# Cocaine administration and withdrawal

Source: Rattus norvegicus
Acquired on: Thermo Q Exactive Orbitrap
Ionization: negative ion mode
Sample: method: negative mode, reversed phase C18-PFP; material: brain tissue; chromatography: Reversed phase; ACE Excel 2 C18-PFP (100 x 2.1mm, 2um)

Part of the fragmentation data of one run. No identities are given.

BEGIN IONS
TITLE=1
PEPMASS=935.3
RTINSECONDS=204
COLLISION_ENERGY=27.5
539.3 91
540.3 32
541.2 4
557.3 11
619.3 44
620.3 15
621.3 3
637.3 100
638.4 30
639.3 5
822.3 4
857.9 8
904.2 6
917.2 54
918.1 21
926.1 52
927.1 4
END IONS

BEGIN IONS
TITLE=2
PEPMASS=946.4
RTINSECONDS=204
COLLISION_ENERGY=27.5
539.3 13
561.4 41
562.3 7
563.3 6
641.1 6
659.2 100
660.3 32
661.3 7
676.6 4
677.2 7
820.4 5
833.8 5
893.2 5
914.7 8
915.7 7
924.2 5
928.6 9
936.8 6
END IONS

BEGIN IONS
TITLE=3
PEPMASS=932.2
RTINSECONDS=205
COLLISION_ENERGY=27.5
739.3 14
740.2 14
775.7 6
810.8 3
820.7 69
821.6 21
850.5 6
851.2 4
886.7 4
909.2 3
910.3 4
913.3 7
914.3 100
915.1 42
921.6 6
922.9 7
923.6 4
END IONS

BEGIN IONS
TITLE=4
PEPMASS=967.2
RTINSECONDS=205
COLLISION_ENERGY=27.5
539.3 81
603.3 27
619.4 19
637.3 71
638.4 22
699.1 99
700.1 48
701.2 64
702.2 31
703.1 38
888.6 31
890.5 35
935.4 21
936.2 28
944.8 31
948.6 32
949.7 56
957.0 100
END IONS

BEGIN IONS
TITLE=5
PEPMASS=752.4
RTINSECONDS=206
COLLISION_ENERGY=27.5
641.5 100
END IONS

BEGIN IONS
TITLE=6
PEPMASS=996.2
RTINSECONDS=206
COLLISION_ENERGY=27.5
554.4 4
812.2 8
942.3 6
943.3 4
951.2 16
955.7 6
956.9 16
957.5 10
963.6 4
964.9 92
966.1 98
972.3 100
973.7 15
974.7 5
977.8 47
978.7 18
981.1 47
986.7 8
END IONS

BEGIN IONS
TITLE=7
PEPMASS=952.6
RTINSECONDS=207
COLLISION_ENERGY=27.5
844.6 4
892.3 3
897.9 4
898.7 6
907.3 23
908.1 4
913.0 14
913.7 21
919.2 9
920.1 3
922.0 52
922.7 67
928.2 100
929.2 28
934.1 13
935.1 4
936.9 60
937.5 56
END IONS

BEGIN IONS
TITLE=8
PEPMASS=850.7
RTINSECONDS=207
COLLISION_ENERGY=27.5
739.7 100
END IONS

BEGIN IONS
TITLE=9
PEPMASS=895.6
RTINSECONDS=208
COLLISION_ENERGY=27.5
783.2 68
784.0 13
784.7 5
841.1 6
850.1 24
851.0 10
856.2 28
857.1 10
862.1 6
865.2 100
866.0 24
870.9 47
871.5 50
872.1 23
877.1 13
878.0 3
879.9 88
880.6 71
END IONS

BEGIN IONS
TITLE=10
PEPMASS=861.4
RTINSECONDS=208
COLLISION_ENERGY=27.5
728.7 12
750.6 100
751.5 4
END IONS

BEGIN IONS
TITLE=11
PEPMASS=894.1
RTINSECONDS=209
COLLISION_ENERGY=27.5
782.9 77
783.6 100
855.9 4
864.9 10
870.9 11
879.9 9
END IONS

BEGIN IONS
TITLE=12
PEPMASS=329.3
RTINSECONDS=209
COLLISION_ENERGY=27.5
116.1 4
253.2 5
254.2 5
271.2 100
272.2 16
285.2 4
311.1 31
312.2 8
END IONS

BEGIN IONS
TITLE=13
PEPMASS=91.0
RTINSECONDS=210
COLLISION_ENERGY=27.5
58.9 5
70.9 6
88.9 4
90.9 100
END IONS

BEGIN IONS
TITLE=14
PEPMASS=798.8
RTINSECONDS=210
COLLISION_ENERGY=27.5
506.9 8
680.1 6
709.0 6
710.0 21
728.0 10
739.1 24
743.6 15
744.4 5
753.8 12
758.1 6
760.8 11
761.5 5
765.4 100
766.4 8
775.7 12
779.6 7
782.9 9
783.9 5
END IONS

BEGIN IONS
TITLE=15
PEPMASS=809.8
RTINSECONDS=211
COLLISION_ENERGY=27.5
656.8 4
679.3 3
757.8 3
761.9 4
764.7 12
765.4 5
770.9 13
776.4 7
777.3 5
779.5 85
780.5 18
785.7 100
786.5 14
791.5 13
792.5 7
794.4 90
795.2 61
END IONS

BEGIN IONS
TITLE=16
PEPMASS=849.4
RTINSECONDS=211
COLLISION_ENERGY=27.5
708.6 4
760.8 14
775.4 4
789.7 8
794.3 16
811.5 11
816.2 100
836.9 3
END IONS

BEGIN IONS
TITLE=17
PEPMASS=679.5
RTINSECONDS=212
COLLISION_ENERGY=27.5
462.1 5
472.2 4
506.9 7
516.8 15
609.2 7
635.2 5
647.7 3
649.1 20
652.6 100
653.5 12
END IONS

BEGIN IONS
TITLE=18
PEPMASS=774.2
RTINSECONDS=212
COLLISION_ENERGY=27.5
726.0 3
753.6 3
754.3 18
758.6 100
762.7 10
END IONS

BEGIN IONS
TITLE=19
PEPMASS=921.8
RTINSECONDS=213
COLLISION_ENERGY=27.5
442.3 12
739.2 5
802.8 7
811.6 100
812.6 30
820.7 59
821.7 10
835.5 5
890.9 3
897.8 4
898.6 4
899.7 5
903.4 48
904.1 73
905.0 14
907.0 5
912.7 52
913.6 8
END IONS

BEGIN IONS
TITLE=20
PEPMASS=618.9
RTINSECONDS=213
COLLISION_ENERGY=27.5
478.2 8
483.7 23
527.0 4
528.0 4
541.2 4
575.5 3
586.1 4
587.4 4
602.7 20
603.5 51
606.7 100
608.0 5
609.7 3
END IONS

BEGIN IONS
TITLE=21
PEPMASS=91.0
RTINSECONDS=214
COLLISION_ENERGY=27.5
59.0 4
71.0 6
89.0 4
91.1 100
END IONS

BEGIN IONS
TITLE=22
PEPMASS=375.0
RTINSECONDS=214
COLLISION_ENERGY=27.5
243.1 100
332.2 18
END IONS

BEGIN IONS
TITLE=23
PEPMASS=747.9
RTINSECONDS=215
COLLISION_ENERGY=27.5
516.8 4
667.1 6
689.1 11
692.5 8
699.1 7
703.5 79
708.5 5
709.8 10
710.8 6
714.5 100
728.2 4
732.5 53
736.9 19
737.7 3
END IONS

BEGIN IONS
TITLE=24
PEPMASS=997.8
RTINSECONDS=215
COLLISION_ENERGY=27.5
936.6 4
938.2 3
971.1 4
976.2 5
977.0 100
978.2 11
979.1 12
981.3 4
982.8 38
983.5 24
987.3 6
END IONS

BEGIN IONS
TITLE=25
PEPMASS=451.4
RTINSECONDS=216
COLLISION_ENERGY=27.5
225.1 100
226.1 13
367.2 14
368.3 3
433.4 49
434.4 16
END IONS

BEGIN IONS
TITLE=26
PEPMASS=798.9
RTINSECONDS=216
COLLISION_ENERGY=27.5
749.9 4
750.6 3
754.1 27
754.7 33
760.8 12
764.7 6
765.4 100
775.7 11
776.7 3
778.9 4
783.2 26
784.0 5
787.7 19
END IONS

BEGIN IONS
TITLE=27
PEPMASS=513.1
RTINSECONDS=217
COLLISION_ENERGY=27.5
259.3 3
346.0 6
391.2 8
412.7 6
424.4 5
425.1 10
434.3 7
450.8 17
451.4 100
452.3 17
468.3 17
469.7 11
484.4 3
494.2 7
495.3 18
496.1 11
END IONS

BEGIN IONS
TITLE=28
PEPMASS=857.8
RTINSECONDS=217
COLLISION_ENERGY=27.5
746.7 100
747.6 11
END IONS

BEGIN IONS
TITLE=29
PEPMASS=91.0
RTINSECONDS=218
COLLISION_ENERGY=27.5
59.0 5
71.0 9
89.0 3
90.8 100
END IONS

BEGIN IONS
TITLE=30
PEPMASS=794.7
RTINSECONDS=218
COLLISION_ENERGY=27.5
742.5 4
743.4 3
776.8 17
777.6 4
785.6 100
786.5 20
END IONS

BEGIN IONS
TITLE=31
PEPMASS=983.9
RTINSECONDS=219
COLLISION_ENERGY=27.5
349.2 19
822.4 8
828.4 33
829.3 9
834.6 5
849.0 8
855.1 23
855.9 29
861.1 30
861.8 8
909.2 11
960.4 8
963.8 11
965.7 13
966.7 22
967.3 7
971.8 100
972.6 16
END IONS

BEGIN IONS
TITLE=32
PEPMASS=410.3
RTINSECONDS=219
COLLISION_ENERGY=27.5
128.0 30
219.2 12
263.1 62
264.1 9
281.1 58
282.1 6
348.3 4
366.3 4
367.1 3
392.2 100
393.3 19
END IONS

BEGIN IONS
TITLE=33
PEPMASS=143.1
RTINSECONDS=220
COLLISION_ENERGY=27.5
99.0 1
125.0 2
143.0 100
END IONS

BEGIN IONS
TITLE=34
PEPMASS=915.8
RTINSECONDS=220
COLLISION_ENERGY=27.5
375.2 3
871.3 4
872.5 4
897.7 19
898.4 9
906.5 100
907.1 90
907.8 27
END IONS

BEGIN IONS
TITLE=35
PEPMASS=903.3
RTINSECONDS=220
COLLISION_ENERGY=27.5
397.3 14
454.4 15
470.2 11
471.4 14
505.4 41
562.3 32
563.3 11
567.3 19
584.2 12
619.4 45
732.5 29
754.4 35
755.4 15
789.4 24
790.5 18
868.4 12
885.4 100
886.4 38
END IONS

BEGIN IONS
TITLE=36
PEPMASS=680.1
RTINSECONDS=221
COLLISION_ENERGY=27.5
436.4 5
606.1 23
607.1 12
612.1 15
612.9 3
617.8 6
636.4 4
644.7 10
657.9 8
661.2 4
662.1 9
664.0 47
668.0 100
668.8 14
END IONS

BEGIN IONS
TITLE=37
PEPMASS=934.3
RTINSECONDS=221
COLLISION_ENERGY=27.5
539.3 8
591.3 12
637.3 14
645.8 8
674.3 5
681.6 44
682.5 8
701.1 8
702.2 5
709.8 100
710.4 73
711.1 35
758.7 19
767.7 13
833.8 13
915.9 5
924.6 31
925.5 6
END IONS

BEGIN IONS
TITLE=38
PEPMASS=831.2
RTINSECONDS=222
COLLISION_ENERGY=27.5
708.4 4
741.9 11
742.5 6
771.0 100
771.8 6
775.7 37
792.5 5
797.6 12
815.3 5
END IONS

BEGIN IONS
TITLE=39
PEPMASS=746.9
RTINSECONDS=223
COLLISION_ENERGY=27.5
327.2 17
442.5 10
452.6 12
562.6 11
593.2 13
669.4 8
683.1 11
688.1 18
702.3 16
704.2 16
716.5 42
723.3 13
724.8 18
728.7 56
729.7 11
730.4 100
734.7 55
736.5 8
END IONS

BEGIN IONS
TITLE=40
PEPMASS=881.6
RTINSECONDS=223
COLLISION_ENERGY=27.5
708.6 8
767.1 3
775.7 4
793.0 34
821.4 3
822.0 64
826.3 33
826.9 5
843.7 12
848.2 100
868.2 3
END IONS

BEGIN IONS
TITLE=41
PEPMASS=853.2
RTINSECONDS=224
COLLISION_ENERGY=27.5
708.4 5
764.3 14
775.5 11
793.2 10
797.7 14
798.4 4
810.8 6
815.0 23
819.6 100
820.7 5
839.6 3
END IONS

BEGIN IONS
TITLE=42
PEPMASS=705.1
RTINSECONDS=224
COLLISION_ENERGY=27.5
462.2 4
472.1 7
517.0 19
634.1 11
652.5 5
657.0 4
661.1 11
674.8 11
678.4 100
679.5 8
END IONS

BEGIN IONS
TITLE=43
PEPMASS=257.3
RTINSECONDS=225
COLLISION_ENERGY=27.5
195.2 48
196.2 8
239.1 100
240.2 15
END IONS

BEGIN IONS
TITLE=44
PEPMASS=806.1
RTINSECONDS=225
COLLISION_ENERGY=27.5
786.2 9
790.6 100
END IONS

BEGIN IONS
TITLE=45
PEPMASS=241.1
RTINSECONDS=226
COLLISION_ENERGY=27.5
198.0 100
199.1 11
241.1 4
END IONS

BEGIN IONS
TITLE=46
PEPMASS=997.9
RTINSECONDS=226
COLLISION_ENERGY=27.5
648.3 6
709.9 6
719.2 10
745.6 28
746.6 6
765.3 23
773.0 6
774.2 100
775.1 8
823.6 8
831.8 12
832.5 7
897.8 15
967.2 8
979.2 6
981.5 10
988.1 9
989.1 7
END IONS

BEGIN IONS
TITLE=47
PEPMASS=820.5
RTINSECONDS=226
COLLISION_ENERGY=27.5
447.5 7
465.3 100
466.4 26
468.3 34
469.4 6
578.5 5
581.4 6
630.5 3
674.4 12
776.0 3
802.5 49
803.4 33
804.4 6
END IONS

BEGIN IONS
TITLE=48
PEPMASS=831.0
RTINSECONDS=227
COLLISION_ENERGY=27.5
775.6 11
782.1 4
786.3 100
792.8 12
796.9 27
797.5 75
798.3 3
810.8 5
815.2 50
815.8 43
819.6 11
820.3 5
END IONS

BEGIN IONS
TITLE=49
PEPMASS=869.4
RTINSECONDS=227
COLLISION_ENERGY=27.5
522.2 4
618.4 4
659.4 5
738.5 100
739.4 37
825.5 3
END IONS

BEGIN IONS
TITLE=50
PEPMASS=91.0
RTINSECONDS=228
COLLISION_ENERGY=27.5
59.0 3
71.0 6
89.1 3
90.9 100
END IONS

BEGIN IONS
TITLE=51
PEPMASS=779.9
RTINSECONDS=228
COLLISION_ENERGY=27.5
731.0 8
735.5 24
746.4 21
747.2 4
753.3 9
760.3 8
764.6 100
766.1 4
769.1 12
END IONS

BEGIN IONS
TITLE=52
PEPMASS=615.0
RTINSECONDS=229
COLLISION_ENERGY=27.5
423.4 9
487.3 5
570.7 17
577.3 6
581.5 100
594.8 3
599.4 62
600.4 6
601.8 11
603.9 19
END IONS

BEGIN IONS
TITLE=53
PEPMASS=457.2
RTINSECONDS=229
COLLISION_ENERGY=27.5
299.2 3
311.1 8
313.2 20
314.1 5
343.1 29
345.2 100
346.2 21
375.2 63
376.2 14
377.2 94
378.1 22
END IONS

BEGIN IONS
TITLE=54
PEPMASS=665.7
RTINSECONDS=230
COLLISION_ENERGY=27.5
487.2 6
627.9 7
632.4 100
633.1 16
652.2 8
END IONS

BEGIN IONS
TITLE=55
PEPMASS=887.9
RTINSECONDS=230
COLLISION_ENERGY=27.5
487.3 13
496.5 5
715.2 5
795.0 6
801.5 6
825.9 40
833.4 5
834.2 6
837.4 7
838.1 7
843.6 100
844.4 10
865.8 11
869.2 9
869.9 17
870.6 19
872.0 9
875.8 36
END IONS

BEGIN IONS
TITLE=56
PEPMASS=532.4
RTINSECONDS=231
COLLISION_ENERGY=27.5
249.1 30
304.6 8
305.2 10
310.7 100
320.8 45
327.1 7
328.0 7
330.5 100
331.2 10
451.2 7
458.4 6
487.5 26
489.1 12
496.3 53
497.1 6
513.3 26
514.3 11
532.6 6
END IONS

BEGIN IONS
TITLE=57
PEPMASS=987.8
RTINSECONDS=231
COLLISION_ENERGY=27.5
728.4 21
729.0 23
756.6 29
757.5 10
764.1 85
765.0 20
791.8 24
792.7 100
793.7 19
842.0 8
850.3 18
876.0 61
876.7 91
877.7 12
888.0 18
910.4 11
965.7 8
969.6 8
END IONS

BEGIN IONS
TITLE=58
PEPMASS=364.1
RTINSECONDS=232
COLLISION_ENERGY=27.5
127.0 72
128.1 5
154.0 6
235.0 100
236.1 5
256.1 20
257.2 6
273.0 13
288.1 32
289.1 17
300.1 13
305.1 14
314.3 7
320.1 14
332.3 75
333.2 11
349.2 31
350.3 9
END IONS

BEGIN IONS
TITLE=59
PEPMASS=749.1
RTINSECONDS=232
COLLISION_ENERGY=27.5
421.9 9
648.2 9
663.0 100
663.9 16
692.2 4
715.1 13
716.1 3
737.1 3
END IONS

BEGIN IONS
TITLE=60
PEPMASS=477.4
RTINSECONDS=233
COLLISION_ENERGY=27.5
233.2 4
314.0 4
343.3 4
391.4 100
392.4 19
415.4 67
416.5 18
433.4 4
459.3 50
460.4 11
END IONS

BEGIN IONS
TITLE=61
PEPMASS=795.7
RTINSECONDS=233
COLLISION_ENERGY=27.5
483.7 10
503.7 13
715.1 23
726.9 14
740.7 18
741.4 9
747.1 8
755.8 100
756.6 99
757.6 10
765.7 15
771.2 10
774.5 9
779.1 10
780.0 23
783.5 26
785.8 10
786.6 10
END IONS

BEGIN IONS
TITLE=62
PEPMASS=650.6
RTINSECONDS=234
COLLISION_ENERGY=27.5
305.0 4
316.7 4
542.2 4
605.2 5
607.1 19
614.4 6
618.1 4
623.0 4
628.2 25
631.4 31
632.5 14
633.8 16
634.7 67
637.1 100
638.3 45
639.9 27
640.7 24
642.8 5
END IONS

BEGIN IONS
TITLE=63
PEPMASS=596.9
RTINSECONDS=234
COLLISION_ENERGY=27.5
423.5 8
550.7 3
552.5 3
559.0 4
563.3 4
573.8 8
576.8 4
577.6 3
578.3 25
579.1 5
580.3 8
581.4 18
582.3 4
584.9 29
585.9 100
END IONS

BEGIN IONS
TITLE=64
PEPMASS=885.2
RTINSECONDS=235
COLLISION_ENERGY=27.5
708.6 17
709.5 3
766.5 17
774.2 7
775.5 11
776.5 4
792.0 3
796.4 21
820.9 12
825.4 75
829.9 30
840.3 3
842.6 4
847.0 25
848.3 4
851.7 100
871.6 4
872.7 4
END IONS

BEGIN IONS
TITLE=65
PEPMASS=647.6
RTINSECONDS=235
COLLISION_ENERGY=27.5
582.6 5
585.1 5
592.3 6
599.5 10
602.4 7
606.6 14
607.2 29
608.8 3
610.1 14
614.4 21
618.9 10
628.2 44
630.3 4
631.3 47
632.1 5
635.5 100
636.4 19
637.7 4
END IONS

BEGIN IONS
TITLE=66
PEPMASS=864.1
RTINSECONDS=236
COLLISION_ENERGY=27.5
764.2 12
799.4 9
803.3 10
809.5 30
819.4 9
837.8 34
838.7 11
841.8 56
842.9 10
843.8 28
844.6 13
846.0 11
847.6 100
848.4 57
849.4 9
851.5 18
852.3 9
853.8 78
END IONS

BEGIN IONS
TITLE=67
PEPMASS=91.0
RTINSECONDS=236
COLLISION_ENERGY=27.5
59.0 4
71.0 8
89.0 3
91.0 100
END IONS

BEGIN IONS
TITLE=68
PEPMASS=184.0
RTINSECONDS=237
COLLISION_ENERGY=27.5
57.2 8
68.8 12
89.0 81
97.0 14
101.0 32
109.0 11
110.7 7
113.0 12
123.0 23
125.0 9
139.0 100
140.1 17
140.9 11
150.8 7
153.0 11
162.1 9
165.1 77
167.1 8
END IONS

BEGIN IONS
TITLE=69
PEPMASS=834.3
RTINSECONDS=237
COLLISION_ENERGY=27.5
708.7 13
751.1 7
766.5 16
770.3 5
775.9 23
784.8 6
789.7 54
790.5 44
795.7 6
796.4 23
797.1 11
800.7 100
801.6 17
814.7 5
818.8 88
819.4 26
822.2 8
823.1 10
END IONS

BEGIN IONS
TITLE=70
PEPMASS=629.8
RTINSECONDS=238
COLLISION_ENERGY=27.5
366.2 21
526.2 11
550.5 9
560.6 11
563.5 18
588.3 9
590.8 27
593.5 29
596.7 50
599.1 16
602.8 62
611.3 41
612.1 15
614.3 100
615.2 21
616.4 45
617.3 90
620.0 50
END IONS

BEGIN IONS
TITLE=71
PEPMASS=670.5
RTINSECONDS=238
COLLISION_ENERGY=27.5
482.3 100
483.4 24
484.3 5
607.1 4
614.5 4
625.4 11
631.5 9
633.6 5
637.5 20
639.9 11
643.4 26
651.3 39
652.4 14
654.8 28
657.0 40
658.3 15
659.3 4
660.4 5
END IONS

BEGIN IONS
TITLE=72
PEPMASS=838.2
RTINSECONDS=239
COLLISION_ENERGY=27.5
763.3 10
766.6 10
770.9 35
771.6 10
775.3 25
778.2 22
781.5 9
782.6 16
789.2 10
797.3 15
800.2 12
804.3 34
818.4 48
821.5 64
822.4 26
823.2 62
824.1 18
826.0 100
END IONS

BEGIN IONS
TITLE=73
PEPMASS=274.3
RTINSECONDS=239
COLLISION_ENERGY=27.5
200.0 6
230.2 100
231.2 16
END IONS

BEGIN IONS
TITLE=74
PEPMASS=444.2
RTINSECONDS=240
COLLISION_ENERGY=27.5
128.0 14
146.0 12
181.2 9
194.1 8
225.1 22
271.3 7
304.1 5
314.2 51
315.2 64
316.2 7
355.5 4
356.3 7
382.3 9
400.3 100
401.3 23
425.2 5
426.2 100
427.3 25
END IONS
